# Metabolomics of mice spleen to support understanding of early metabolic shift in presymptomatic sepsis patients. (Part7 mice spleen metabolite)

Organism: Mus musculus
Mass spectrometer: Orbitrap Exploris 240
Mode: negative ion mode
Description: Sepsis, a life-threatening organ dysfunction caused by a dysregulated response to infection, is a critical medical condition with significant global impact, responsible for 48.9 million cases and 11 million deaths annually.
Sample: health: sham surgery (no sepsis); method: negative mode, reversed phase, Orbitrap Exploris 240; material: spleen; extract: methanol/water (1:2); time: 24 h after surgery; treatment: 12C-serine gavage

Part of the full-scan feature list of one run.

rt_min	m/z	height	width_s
8.61	327.906	3.5e4	24
8.62	102.934	7.4e4	8
8.63	209.919	4.1e4	10
8.63	324.908	3.6e4	19
8.63	464.164	3.1e4	5
8.66	223.901	1.3e5	8
8.67	121.923	4.5e4	36
8.67	390.873	4.0e4	13
8.67	417.850	3.2e4	9
8.68	161.850	1.1e5	55
8.68	212.911	1.0e5	3
8.68	219.951	9.2e4	11
8.68	213.873	9.1e4	59
8.68	222.901	4.9e4	50
8.68	338.874	4.8e4	42
8.68	222.841	4.0e4	6
8.68	182.902	3.5e4	41
8.68	225.890	3.3e4	7
8.69	458.161	9.8e4	4
8.69	448.132	8.5e4	3
8.69	339.807	6.1e4	20
8.69	206.855	5.3e4	38
8.69	403.849	4.0e4	15
8.69	464.803	3.8e4	32
8.69	426.829	3.5e4	8
8.69	616.768	3.3e4	6
8.70	446.906	6.2e4	51
8.70	622.707	6.0e4	61
8.70	305.860	4.1e4	125
8.70	556.720	3.8e4	15
8.70	343.893	3.5e4	13
8.71	302.912	6.1e4	26
8.71	237.873	4.9e4	51
8.71	119.033	4.0e4	6
8.71	386.860	3.4e4	3
8.72	592.837	9.0e4	19
8.72	349.903	4.9e4	82
8.72	188.888	4.6e4	47
8.72	672.780	3.3e4	5
8.73	240.872	1.3e5	58
